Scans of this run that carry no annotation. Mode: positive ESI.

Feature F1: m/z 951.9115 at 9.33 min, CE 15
Mass  Relative
65.017  0.71
99.943  0.62
812.656  0.63
845.994  0.66
850.693  0.65
909.941  0.68
926.078  0.87
931.698  0.74
946.583  1.00
949.004  0.65

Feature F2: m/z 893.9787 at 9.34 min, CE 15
Mass  Relative
84.080  0.65
120.081  0.64
129.103  0.75
136.075  0.59
588.110  0.62
758.824  0.74
777.658  1.00
786.669  0.57
863.624  0.67
892.171  0.63

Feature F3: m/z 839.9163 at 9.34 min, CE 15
Mass  Relative
120.080  0.83
129.102  0.72
136.075  0.57
802.520  0.85
821.126  0.65
828.728  0.50
828.975  0.67
832.302  0.67
837.153  0.54
837.533  1.00

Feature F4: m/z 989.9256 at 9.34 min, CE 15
Mass  Relative
840.775  0.89
846.070  0.76
868.170  0.91
869.935  0.94
887.175  0.76
959.932  0.77
966.840  0.87
967.958  1.00
969.780  0.85
988.110  0.91

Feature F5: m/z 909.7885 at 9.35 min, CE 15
Mass  Relative
713.551  0.48
774.654  1.00
804.835  0.55
818.073  0.67
822.106  0.68
828.833  0.62
852.682  0.61
895.004  0.55
895.348  0.70
904.414  0.63

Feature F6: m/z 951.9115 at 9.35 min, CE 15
Mass  Relative
86.097  0.54
129.104  0.50
247.919  0.52
830.756  0.68
850.237  0.98
892.655  1.00
920.183  0.73
928.106  0.97
945.190  0.45
946.989  0.63

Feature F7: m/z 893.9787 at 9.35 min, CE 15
Mass  Relative
84.080  0.59
120.081  0.57
129.102  0.66
839.154  0.82
857.184  0.71
861.554  0.70
880.788  0.54
881.532  0.57
884.312  1.00
891.461  0.60

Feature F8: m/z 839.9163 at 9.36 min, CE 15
Mass  Relative
84.081  0.57
86.096  0.75
120.081  0.64
129.102  1.00
745.154  0.68
803.832  0.69
818.154  0.63
822.059  0.56
825.855  0.73
830.073  0.63

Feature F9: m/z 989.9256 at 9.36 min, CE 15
Mass  Relative
740.311  0.69
806.614  1.00
857.821  0.63
861.310  0.54
926.986  0.69
938.050  0.61
950.102  0.56
962.017  0.91
972.139  0.77
986.458  0.92

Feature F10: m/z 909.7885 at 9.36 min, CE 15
Mass  Relative
749.634  1.00
781.638  0.44
825.573  0.46
842.710  0.41
881.928  0.41
885.845  0.62
889.755  0.43
902.291  0.49
904.724  0.60
907.634  0.56

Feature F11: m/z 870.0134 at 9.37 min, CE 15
Mass  Relative
60.027  0.94
68.921  0.80
93.103  0.68
101.015  0.73
722.385  0.63
730.156  1.00
747.674  0.57
795.266  0.78
822.686  0.59
849.997  0.60

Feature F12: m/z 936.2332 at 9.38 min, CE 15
Mass  Relative
795.946  0.71
797.123  0.67
837.645  1.00
885.560  0.51
886.816  0.53
910.698  0.53
913.807  0.69
922.818  0.68
925.619  0.52
927.047  0.54

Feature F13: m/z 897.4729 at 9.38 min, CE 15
Mass  Relative
761.545  0.73
799.057  0.70
823.258  0.66
825.281  0.83
833.215  0.85
842.877  0.70
843.949  0.96
852.433  0.85
867.873  0.66
876.109  1.00

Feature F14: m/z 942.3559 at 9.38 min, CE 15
Mass  Relative
752.694  0.77
799.069  0.74
834.414  1.00
864.344  0.72
884.231  0.91
892.296  0.79
920.319  0.85
921.560  0.78
923.174  0.90
937.707  0.72

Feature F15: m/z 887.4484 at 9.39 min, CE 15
Mass  Relative
86.097  0.83
129.101  0.59
813.055  0.56
826.644  0.72
861.249  0.99
869.162  0.57
874.371  0.62
876.913  0.58
877.775  0.61
880.862  1.00

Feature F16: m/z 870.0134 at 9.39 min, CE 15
Mass  Relative
129.101  0.67
686.359  0.66
783.597  0.75
792.918  0.51
817.213  0.52
839.797  1.00
841.127  0.50
856.842  0.49
863.938  0.57
866.559  0.54

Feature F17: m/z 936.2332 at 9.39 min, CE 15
Mass  Relative
185.795  0.59
845.666  1.00
850.701  0.53
864.207  0.77
876.808  0.57
889.094  0.62
900.622  0.55
905.692  0.95
909.926  0.63
934.658  0.63

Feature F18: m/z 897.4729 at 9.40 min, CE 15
Mass  Relative
681.167  0.59
765.179  0.61
786.523  0.65
832.776  1.00
850.099  0.60
863.916  0.84
882.918  0.99
883.772  0.81
888.249  0.81
891.659  0.60

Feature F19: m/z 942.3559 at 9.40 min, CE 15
Mass  Relative
748.401  1.00
826.980  0.67
870.294  0.59
873.400  0.74
895.327  0.74
898.341  0.86
916.437  0.74
918.557  0.56
925.446  0.56
940.667  0.60

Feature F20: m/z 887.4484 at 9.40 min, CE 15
Mass  Relative
120.081  0.63
687.290  0.66
750.417  0.59
836.833  0.59
842.255  0.53
852.752  1.00
853.123  0.69
857.142  0.52
861.055  0.56
862.882  0.69

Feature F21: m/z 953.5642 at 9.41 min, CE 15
Mass  Relative
57.940  1.00
124.058  0.91
866.480  0.98
867.724  0.90
877.775  0.99
908.589  0.86
910.081  0.84
918.038  0.94
931.708  1.00
937.967  0.88

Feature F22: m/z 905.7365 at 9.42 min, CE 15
Mass  Relative
120.081  1.00
129.102  0.66
776.573  0.64
803.069  0.82
866.536  0.67
872.770  0.98
873.564  0.72
890.535  0.71
901.862  0.85
902.775  0.75

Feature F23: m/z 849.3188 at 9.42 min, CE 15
Mass  Relative
84.081  0.63
129.102  0.96
784.158  0.95
794.409  0.79
797.401  1.00
799.956  0.85
803.297  0.61
821.798  0.62
828.332  0.65
840.433  0.67

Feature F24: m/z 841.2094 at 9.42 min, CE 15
Mass  Relative
84.081  0.49
86.096  0.50
120.081  0.83
129.102  1.00
635.862  0.53
713.173  0.73
726.297  0.70
762.709  0.80
819.048  0.80
821.536  0.50

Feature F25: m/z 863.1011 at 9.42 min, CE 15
Mass  Relative
86.096  0.99
136.075  0.60
234.857  0.53
811.523  0.73
815.070  0.67
825.248  1.00
830.935  0.56
831.188  0.68
848.401  0.82
851.617  0.65

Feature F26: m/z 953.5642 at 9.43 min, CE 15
Mass  Relative
129.102  0.64
822.422  0.78
871.385  0.81
879.367  0.76
890.988  0.67
931.747  0.65
932.777  0.95
940.277  0.63
942.782  1.00
953.560  0.63

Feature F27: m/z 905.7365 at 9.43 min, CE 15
Mass  Relative
84.080  0.48
86.096  0.49
689.164  0.54
690.892  0.57
720.950  0.81
848.379  0.78
881.137  0.59
884.301  1.00
885.196  0.61
897.530  0.59

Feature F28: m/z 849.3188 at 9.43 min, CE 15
Mass  Relative
120.081  0.81
129.101  0.67
753.453  0.70
790.818  0.90
804.483  0.75
813.467  0.90
817.298  0.71
838.345  0.87
843.943  1.00
846.596  0.72

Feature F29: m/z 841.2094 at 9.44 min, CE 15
Mass  Relative
84.080  0.85
86.097  0.96
110.071  0.72
129.102  0.84
539.767  0.66
764.163  0.79
783.759  0.93
805.991  1.00
836.776  0.90
837.373  0.79

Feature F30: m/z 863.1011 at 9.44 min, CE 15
Mass  Relative
129.103  0.57
136.076  0.63
732.943  0.67
829.999  0.67
831.591  0.64
833.087  0.82
834.891  0.65
841.348  0.59
846.205  0.90
852.605  1.00

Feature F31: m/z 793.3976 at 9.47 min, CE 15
Mass  Relative
84.080  0.78
120.080  0.78
129.103  0.91
136.077  1.00
683.941  0.58
717.436  0.68
734.411  0.65
756.080  0.55
766.841  0.70
778.534  0.63

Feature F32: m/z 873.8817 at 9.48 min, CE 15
Mass  Relative
120.081  0.67
750.546  0.60
786.705  0.53
819.359  0.53
841.826  0.67
851.203  0.96
867.205  0.99
870.129  0.50
870.980  1.00
871.805  0.73

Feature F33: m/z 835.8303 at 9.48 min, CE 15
Mass  Relative
70.066  0.63
84.081  0.85
136.077  0.61
747.400  1.00
763.803  0.71
781.089  0.65
782.309  0.67
807.170  0.68
829.513  0.75
832.820  0.72

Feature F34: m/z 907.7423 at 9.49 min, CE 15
Mass  Relative
120.080  0.60
129.103  0.47
726.329  0.54
849.658  0.51
859.104  0.64
859.479  0.45
861.036  0.86
876.297  0.54
885.193  0.46
903.917  1.00

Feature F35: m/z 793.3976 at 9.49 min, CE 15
Mass  Relative
84.080  0.55
86.095  0.87
136.075  0.54
642.892  1.00
665.375  0.62
716.581  0.64
716.634  0.59
769.264  0.62
769.788  0.65
791.807  0.63

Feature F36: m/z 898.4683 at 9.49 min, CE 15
Mass  Relative
120.081  0.77
774.480  1.00
795.172  0.57
834.704  0.49
843.025  0.53
865.712  0.86
869.524  0.65
874.125  0.54
882.233  0.51
885.060  0.72

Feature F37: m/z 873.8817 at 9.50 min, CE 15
Mass  Relative
474.051  0.63
718.482  0.64
808.470  0.67
816.253  0.78
828.202  1.00
833.857  0.89
859.074  0.63
866.783  0.94
869.980  0.80
871.246  0.65

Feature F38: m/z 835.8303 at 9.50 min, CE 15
Mass  Relative
84.080  0.66
129.103  0.88
136.076  0.84
141.104  0.65
720.019  0.92
780.074  0.75
794.388  1.00
803.103  0.96
831.311  0.82
833.901  1.00

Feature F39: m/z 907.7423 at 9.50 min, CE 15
Mass  Relative
86.097  0.65
129.102  0.59
795.255  0.51
837.508  0.73
857.821  0.66
867.587  0.52
872.769  1.00
903.454  0.65
904.192  0.54
905.378  0.59

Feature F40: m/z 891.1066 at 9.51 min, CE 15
Mass  Relative
783.740  0.79
787.809  0.86
796.877  0.77
801.103  0.73
808.010  0.84
837.402  0.80
851.766  0.83
865.423  1.00
877.384  0.72
879.298  0.81

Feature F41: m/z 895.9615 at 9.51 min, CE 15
Mass  Relative
120.080  0.48
707.805  0.65
730.752  0.52
832.337  0.58
833.905  0.68
843.005  0.49
850.775  0.63
880.156  0.56
884.045  1.00
893.661  0.75

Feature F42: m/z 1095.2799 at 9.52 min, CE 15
Mass  Relative
865.957  0.87
878.026  0.73
919.910  0.75
1003.811  0.67
1009.609  0.88
1061.948  0.76
1080.735  0.71
1086.720  0.69
1090.693  0.90
1093.102  1.00

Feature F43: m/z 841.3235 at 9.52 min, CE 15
Mass  Relative
84.081  0.84
86.096  0.60
120.080  0.72
129.102  1.00
765.250  0.51
787.395  0.56
823.558  0.66
828.411  0.43
831.385  0.47
833.107  0.98

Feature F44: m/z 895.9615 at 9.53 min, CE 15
Mass  Relative
120.080  0.95
797.821  1.00
826.591  0.82
833.354  0.87
861.406  0.75
876.677  0.75
888.179  0.68
892.388  0.60
894.253  0.72
894.310  0.97

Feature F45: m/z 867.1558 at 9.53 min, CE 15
Mass  Relative
86.097  0.87
120.081  0.70
300.863  0.89
688.002  0.81
787.518  0.96
794.832  0.72
803.945  0.71
825.582  0.87
855.146  1.00
858.461  0.84

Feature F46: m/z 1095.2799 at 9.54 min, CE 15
Mass  Relative
700.354  0.71
990.166  0.82
1032.378  0.63
1064.140  1.00
1067.404  0.54
1086.184  0.64
1086.275  0.70
1090.933  0.60
1092.163  0.64
1092.833  0.87

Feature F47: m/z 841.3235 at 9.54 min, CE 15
Mass  Relative
86.096  0.50
120.080  0.74
753.602  0.54
773.071  0.71
788.747  0.44
798.706  1.00
814.647  0.43
816.676  0.52
838.206  0.44
839.080  0.70

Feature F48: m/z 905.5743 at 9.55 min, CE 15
Mass  Relative
120.081  0.49
793.105  0.44
810.871  0.54
832.713  1.00
842.430  0.58
858.397  0.57
866.871  0.44
869.745  0.46
880.618  0.73
902.180  0.46

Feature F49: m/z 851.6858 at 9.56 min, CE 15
Mass  Relative
84.081  0.83
120.080  0.93
129.102  0.81
731.036  1.00
768.270  0.79
803.698  0.75
808.642  0.64
818.157  0.97
821.406  0.58
823.696  0.60

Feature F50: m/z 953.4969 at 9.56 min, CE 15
Mass  Relative
783.622  0.69
886.211  0.50
912.566  0.48
914.518  0.47
923.558  1.00
942.107  0.45
949.462  0.85
951.174  0.80
951.981  0.46
953.502  0.48

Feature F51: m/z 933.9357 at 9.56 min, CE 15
Mass  Relative
132.076  1.00
829.580  0.49
837.039  0.61
854.879  0.54
866.250  0.47
869.582  0.85
890.579  0.46
903.895  0.49
904.544  0.45
905.279  0.46

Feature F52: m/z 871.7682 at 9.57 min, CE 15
Mass  Relative
120.081  0.83
136.076  0.62
787.396  0.86
807.863  0.57
841.753  1.00
843.078  0.62
852.777  0.58
853.845  0.89
859.582  0.70
860.095  0.74

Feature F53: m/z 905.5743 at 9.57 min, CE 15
Mass  Relative
120.081  1.00
771.838  0.68
821.516  0.60
840.605  0.74
875.249  0.59
876.297  0.89
878.301  0.59
881.866  0.71
900.408  0.84
902.163  0.69

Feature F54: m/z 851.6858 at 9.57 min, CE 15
Mass  Relative
86.096  0.72
136.076  0.68
687.189  0.79
764.969  1.00
766.393  0.76
820.315  0.65
831.839  0.71
843.682  0.73
847.856  0.70
849.149  0.69

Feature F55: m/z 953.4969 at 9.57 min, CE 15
Mass  Relative
755.469  0.85
887.194  0.59
893.220  0.87
912.071  0.88
918.442  0.92
936.704  0.73
939.469  1.00
947.931  0.83
951.168  0.58
951.518  0.89

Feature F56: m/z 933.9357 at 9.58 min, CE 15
Mass  Relative
75.939  0.62
86.096  0.55
737.848  0.47
767.278  0.44
793.420  1.00
851.906  0.46
871.946  0.47
901.586  0.71
921.116  0.62
925.224  0.48

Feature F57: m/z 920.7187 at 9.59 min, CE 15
Mass  Relative
53.969  0.77
66.049  0.70
102.030  0.75
830.163  1.00
851.191  0.74
854.942  0.75
874.379  0.70
889.956  0.83
905.924  0.95
913.137  0.72

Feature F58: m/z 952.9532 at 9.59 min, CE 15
Mass  Relative
859.843  0.64
920.292  0.56
928.814  0.60
935.506  0.53
936.472  0.40
938.872  0.44
941.069  0.40
944.466  0.40
948.987  1.00
950.650  0.46

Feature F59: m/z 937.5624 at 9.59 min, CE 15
Mass  Relative
129.102  0.55
625.453  0.79
738.382  0.44
817.011  0.51
837.149  0.44
845.640  0.75
890.098  1.00
915.815  0.47
924.622  0.59
933.036  0.88

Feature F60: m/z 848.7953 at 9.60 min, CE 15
Mass  Relative
86.096  0.64
120.081  0.69
136.076  0.85
674.086  0.66
752.829  1.00
806.489  1.00
807.421  0.98
820.277  0.70
822.691  0.71
843.015  0.96

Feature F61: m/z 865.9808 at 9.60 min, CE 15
Mass  Relative
84.081  0.64
86.096  1.00
136.076  0.68
598.424  0.68
742.765  0.70
753.380  0.84
774.436  0.72
792.061  0.67
813.944  0.67
852.740  0.71

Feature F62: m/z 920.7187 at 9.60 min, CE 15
Mass  Relative
767.128  0.61
805.423  1.00
818.625  0.63
826.066  0.88
862.080  0.69
890.648  0.80
896.224  0.92
900.563  0.64
904.935  0.65
913.979  0.61

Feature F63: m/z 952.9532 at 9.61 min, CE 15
Mass  Relative
774.261  0.70
862.190  0.69
862.983  0.53
868.450  0.55
928.660  0.60
931.440  1.00
940.730  0.54
942.856  0.58
945.366  0.53
949.943  0.91

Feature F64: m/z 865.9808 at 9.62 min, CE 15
Mass  Relative
129.102  0.28
574.297  0.30
720.306  0.54
758.862  0.46
778.396  0.27
784.169  1.00
805.694  0.39
807.160  0.31
843.237  0.30
845.427  0.26

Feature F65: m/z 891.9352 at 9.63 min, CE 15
Mass  Relative
750.112  0.70
823.915  0.70
828.531  0.89
842.774  0.76
845.459  0.89
847.244  0.71
868.474  0.75
881.665  0.67
888.077  1.00
890.113  0.79

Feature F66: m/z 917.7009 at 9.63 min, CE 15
Mass  Relative
735.449  0.88
770.151  0.97
785.690  0.93
790.522  0.83
813.391  0.82
895.036  0.96
897.809  1.00
902.143  0.93
910.041  0.83
910.059  0.84

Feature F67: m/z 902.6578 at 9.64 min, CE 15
Mass  Relative
120.080  0.47
136.076  0.51
707.366  0.58
772.781  0.48
791.241  0.55
858.470  0.68
859.993  0.53
863.433  0.70
869.568  0.64
892.964  1.00

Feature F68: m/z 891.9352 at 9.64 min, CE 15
Mass  Relative
129.102  0.58
802.297  0.74
809.768  0.44
816.554  0.68
834.830  0.67
836.488  0.44
865.577  1.00
874.731  0.44
885.944  0.50
889.985  0.45

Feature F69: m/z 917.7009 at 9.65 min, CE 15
Mass  Relative
681.126  0.73
740.379  0.47
779.457  0.47
805.117  0.49
814.414  0.48
849.411  1.00
866.510  0.64
899.245  0.53
914.926  0.88
915.301  0.52

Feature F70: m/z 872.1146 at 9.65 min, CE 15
Mass  Relative
583.104  0.84
731.852  0.85
767.029  0.93
771.248  0.89
778.310  0.85
837.601  1.00
850.003  0.94
856.796  0.86
865.764  0.83
869.232  0.98

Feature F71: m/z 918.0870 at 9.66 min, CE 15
Mass  Relative
124.025  0.95
155.071  0.81
772.104  0.91
822.410  0.91
844.804  1.00
868.898  0.88
876.251  0.84
893.023  0.92
910.556  0.98
911.040  0.88

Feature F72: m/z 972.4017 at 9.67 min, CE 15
Mass  Relative
750.941  0.74
862.717  0.74
891.670  0.94
895.933  1.00
917.320  0.81
957.094  0.87
961.977  0.85
965.443  0.72
967.096  0.89
970.445  0.83

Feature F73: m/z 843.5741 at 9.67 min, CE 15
Mass  Relative
86.097  0.55
129.102  0.54
797.081  1.00
806.853  0.67
807.418  0.63
816.699  0.61
817.214  0.95
828.432  0.53
840.897  0.88
841.115  0.65

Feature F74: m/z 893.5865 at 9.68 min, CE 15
Mass  Relative
761.527  0.87
822.930  0.62
850.424  0.77
857.130  0.54
857.957  1.00
882.233  0.53
882.915  0.52
883.663  0.53
888.767  0.55
891.589  0.82

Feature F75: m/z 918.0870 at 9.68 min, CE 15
Mass  Relative
843.443  0.91
868.355  0.74
878.299  0.56
885.150  0.53
885.278  0.53
898.762  0.59
903.762  0.97
909.349  0.57
914.330  0.56
915.715  1.00

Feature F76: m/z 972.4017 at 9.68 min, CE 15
Mass  Relative
413.356  0.87
811.879  0.83
909.334  0.98
942.822  0.71
942.878  1.00
944.963  0.62
950.809  0.58
957.229  0.49
957.401  0.68
968.835  0.49

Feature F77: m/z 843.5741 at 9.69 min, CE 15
Mass  Relative
120.081  0.77
129.103  0.92
136.076  0.93
734.871  0.90
736.371  0.73
798.016  0.80
800.360  0.74
824.901  0.66
825.830  1.00
839.543  0.75

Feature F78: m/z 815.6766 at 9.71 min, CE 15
Mass  Relative
84.080  0.70
569.171  0.68
646.970  0.66
660.644  0.64
733.331  0.64
743.471  0.70
773.007  0.65
796.198  0.80
803.721  1.00
804.923  0.75

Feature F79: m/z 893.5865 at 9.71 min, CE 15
Mass  Relative
84.081  0.50
768.139  0.64
781.857  0.49
821.361  0.83
858.483  1.00
862.043  0.60
878.012  0.90
883.468  0.48
890.874  0.49
891.573  0.45

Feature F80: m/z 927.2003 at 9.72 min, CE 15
Mass  Relative
114.128  0.87
158.038  0.97
829.189  1.00
846.530  0.70
859.747  0.84
885.412  0.71
892.320  0.89
906.890  0.71
910.481  0.90
918.438  0.88

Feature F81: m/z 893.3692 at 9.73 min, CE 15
Mass  Relative
86.097  0.63
129.102  0.64
673.149  0.60
721.316  0.80
815.316  0.96
856.847  1.00
868.294  0.85
872.633  0.66
889.797  0.61
891.581  0.66

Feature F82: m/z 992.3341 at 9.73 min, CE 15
Mass  Relative
888.173  0.65
923.539  0.43
937.446  0.51
939.629  0.58
950.919  0.47
967.553  0.50
971.453  0.53
975.724  1.00
988.791  0.87
988.880  0.80

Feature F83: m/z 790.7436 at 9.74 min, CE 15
Mass  Relative
84.081  0.49
129.103  0.47
136.077  0.57
256.121  1.00
714.822  0.50
723.585  0.43
728.449  0.51
728.618  0.50
757.226  0.44
786.183  0.55

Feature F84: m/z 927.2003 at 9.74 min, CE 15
Mass  Relative
712.537  0.49
754.837  0.54
814.033  0.52
818.417  0.44
831.240  0.74
838.072  0.72
859.954  0.47
893.653  0.73
905.127  1.00
917.326  0.54

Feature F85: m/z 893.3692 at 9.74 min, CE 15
Mass  Relative
84.081  0.77
120.080  0.78
129.103  0.71
635.078  0.74
806.576  0.79
825.642  0.80
836.725  0.96
857.369  1.00
857.580  0.94
883.515  0.97

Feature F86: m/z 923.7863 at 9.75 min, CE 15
Mass  Relative
829.446  1.00
858.288  0.52
860.619  0.60
871.140  0.66
878.712  0.54
888.348  0.49
894.354  0.64
900.517  0.57
900.602  0.67
901.051  0.96

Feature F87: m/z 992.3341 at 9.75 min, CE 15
Mass  Relative
865.484  1.00
896.145  0.57
923.219  0.68
945.815  0.84
966.829  0.57
968.687  0.70
978.049  0.98
981.974  0.71
988.302  0.54
990.527  0.72

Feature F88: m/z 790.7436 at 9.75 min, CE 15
Mass  Relative
70.065  1.00
84.081  0.54
86.096  0.66
120.081  0.94
136.075  0.53
637.506  0.60
718.247  0.56
733.525  0.83
747.746  0.55
754.562  0.54

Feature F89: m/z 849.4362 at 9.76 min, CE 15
Mass  Relative
50.067  0.81
78.037  0.59
91.059  0.75
98.086  0.61
251.275  0.93
380.132  0.67
752.918  0.96
765.667  0.85
811.167  1.00
842.131  0.79

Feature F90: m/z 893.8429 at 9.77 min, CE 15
Mass  Relative
78.949  0.98
120.081  0.79
129.101  0.67
186.838  1.00
785.783  0.59
806.684  0.88
834.249  0.85
836.593  0.74
870.711  0.63
891.897  0.63

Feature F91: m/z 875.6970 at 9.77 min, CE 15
Mass  Relative
86.097  0.83
110.072  0.69
744.124  0.70
793.466  0.83
796.907  0.67
813.111  0.63
837.990  0.59
846.064  0.89
850.666  0.90
873.537  1.00

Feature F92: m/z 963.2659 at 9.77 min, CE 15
Mass  Relative
652.084  0.47
789.189  1.00
877.204  0.47
885.715  0.94
906.617  0.75
913.505  0.64
924.801  0.48
936.047  0.65
943.284  0.54
960.383  0.52

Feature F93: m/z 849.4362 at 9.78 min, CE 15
Mass  Relative
120.081  0.65
744.861  0.76
779.041  0.66
795.964  0.60
800.526  0.68
807.251  0.61
811.410  0.59
812.793  1.00
825.930  0.63
831.452  0.63

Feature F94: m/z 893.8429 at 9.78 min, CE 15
Mass  Relative
754.051  0.74
770.610  0.86
782.129  0.77
837.415  1.00
841.060  0.67
854.329  0.62
880.471  0.82
882.362  0.61
889.764  0.63
891.950  0.96

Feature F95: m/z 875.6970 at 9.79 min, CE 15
Mass  Relative
70.066  0.93
129.103  0.69
737.167  0.58
756.424  1.00
756.471  0.61
829.877  0.72
834.777  0.64
847.431  0.64
858.800  0.59
869.908  0.56

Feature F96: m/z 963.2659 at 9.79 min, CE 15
Mass  Relative
833.372  0.75
872.843  0.77
902.446  0.76
916.310  1.00
926.999  0.62
939.867  0.84
955.001  0.66
955.644  0.65
959.304  0.69
963.259  0.62

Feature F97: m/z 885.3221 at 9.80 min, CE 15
Mass  Relative
63.951  0.72
93.921  0.59
158.091  0.60
711.650  0.71
798.103  0.96
833.596  0.86
838.392  0.77
843.341  0.77
845.012  0.68
846.668  1.00

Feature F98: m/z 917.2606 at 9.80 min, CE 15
Mass  Relative
210.028  0.91
784.414  0.59
813.588  0.69
882.140  0.95
885.436  0.78
896.102  1.00
898.381  0.77
898.899  0.77
906.779  0.61
914.171  0.63

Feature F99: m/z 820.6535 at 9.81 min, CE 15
Mass  Relative
136.076  0.80
598.948  0.50
724.878  0.83
745.682  0.51
749.909  0.55
773.193  0.61
775.122  0.55
787.291  0.60
795.417  1.00
818.907  0.55

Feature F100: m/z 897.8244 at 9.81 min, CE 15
Mass  Relative
613.261  0.78
682.307  0.57
705.650  0.69
776.860  0.75
829.579  0.88
841.305  0.64
849.548  1.00
854.575  0.61
864.125  0.68
886.572  1.00

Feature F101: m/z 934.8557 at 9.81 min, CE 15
Mass  Relative
274.994  1.00
733.942  0.59
745.380  0.96
810.627  0.56
831.411  0.58
832.131  0.63
862.300  0.68
868.510  0.98
872.781  0.73
924.907  0.56

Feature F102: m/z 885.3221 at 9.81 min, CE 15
Mass  Relative
120.080  0.61
765.138  0.40
773.344  0.41
781.319  0.55
795.865  0.87
824.913  0.46
830.661  1.00
843.202  0.62
879.180  0.62
883.780  0.55

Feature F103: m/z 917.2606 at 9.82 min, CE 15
Mass  Relative
86.096  0.75
679.205  0.70
762.604  0.81
831.688  0.89
856.068  0.69
890.647  0.68
894.975  0.85
895.320  0.97
895.694  1.00
914.918  0.85

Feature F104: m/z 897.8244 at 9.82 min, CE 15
Mass  Relative
129.102  0.59
779.856  0.74
784.038  0.59
852.116  0.61
856.357  1.00
858.565  0.58
878.971  0.62
892.313  0.69
893.242  0.81
893.380  0.76

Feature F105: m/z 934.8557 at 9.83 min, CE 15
Mass  Relative
120.081  0.34
775.551  0.27
812.718  0.29
815.999  1.00
869.463  0.27
893.537  0.28
899.612  0.46
910.461  0.34
913.464  0.53
932.371  0.37

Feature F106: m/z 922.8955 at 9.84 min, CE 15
Mass  Relative
158.075  0.77
807.827  0.72
837.861  0.78
841.423  0.78
842.970  0.77
847.929  1.00
888.350  0.88
897.987  0.85
914.356  0.73
915.864  0.86

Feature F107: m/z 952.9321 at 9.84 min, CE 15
Mass  Relative
231.767  0.70
794.631  0.72
827.349  1.00
874.631  0.66
914.203  0.66
914.892  0.64
926.116  0.71
938.648  0.90
940.882  0.64
942.998  0.79

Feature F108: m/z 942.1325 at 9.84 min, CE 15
Mass  Relative
800.950  1.00
810.242  0.40
828.234  0.84
869.060  0.93
875.454  0.54
884.863  0.43
893.644  0.49
916.057  0.73
919.156  0.77
940.180  0.57

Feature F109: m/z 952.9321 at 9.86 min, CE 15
Mass  Relative
695.575  1.00
792.498  0.42
795.665  0.46
849.725  0.44
859.550  0.38
938.592  0.39
941.109  0.38
949.930  0.42
950.056  0.65
951.253  0.55

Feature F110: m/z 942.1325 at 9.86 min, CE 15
Mass  Relative
120.079  0.48
129.102  0.57
853.948  0.46
863.255  0.47
878.718  0.52
883.467  0.51
901.814  0.59
902.210  0.82
930.215  1.00
939.371  0.52

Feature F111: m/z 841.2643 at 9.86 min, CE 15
Mass  Relative
110.071  0.60
129.101  0.75
677.686  0.74
725.525  1.00
740.390  0.63
742.406  0.63
783.698  0.65
825.723  0.61
829.459  0.62
834.653  0.83

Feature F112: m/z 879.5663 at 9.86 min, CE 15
Mass  Relative
681.031  0.51
702.919  0.61
796.616  0.50
797.099  0.63
827.967  0.58
830.480  0.48
837.851  0.65
838.500  0.58
840.222  1.00
852.412  0.51

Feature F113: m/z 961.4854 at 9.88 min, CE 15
Mass  Relative
779.019  0.52
831.839  0.63
861.897  0.83
864.718  1.00
877.801  0.81
916.029  0.62
942.151  0.53
951.824  0.58
956.715  0.58
957.775  0.68

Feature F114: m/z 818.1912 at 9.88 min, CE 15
Mass  Relative
84.080  0.60
624.827  0.57
634.719  0.56
683.178  0.53
690.669  0.99
692.696  0.67
749.145  1.00
772.398  0.91
805.611  0.72
806.024  0.68

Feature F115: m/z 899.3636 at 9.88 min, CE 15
Mass  Relative
698.473  0.80
745.467  0.68
776.275  0.59
780.574  1.00
816.105  0.68
831.272  0.75
838.418  0.78
852.239  0.83
854.955  0.62
872.943  0.75

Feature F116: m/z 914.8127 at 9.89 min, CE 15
Mass  Relative
120.081  1.00
812.555  0.71
831.015  0.85
833.824  0.74
840.573  0.81
852.618  0.75
860.346  1.00
893.294  0.78
911.082  0.65
914.819  0.76

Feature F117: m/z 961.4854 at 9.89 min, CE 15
Mass  Relative
735.624  0.93
843.421  0.94
908.052  0.93
911.908  0.73
921.237  0.83
922.478  0.76
937.453  0.85
942.344  1.00
952.435  0.80
961.484  0.75

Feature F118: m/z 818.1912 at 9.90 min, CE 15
Mass  Relative
110.071  0.65
129.103  0.94
136.075  0.69
581.505  0.58
686.370  0.58
712.374  0.70
719.397  0.65
782.985  0.76
791.881  1.00
807.013  0.69

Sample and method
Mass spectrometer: Waters SYNAPT G2-S
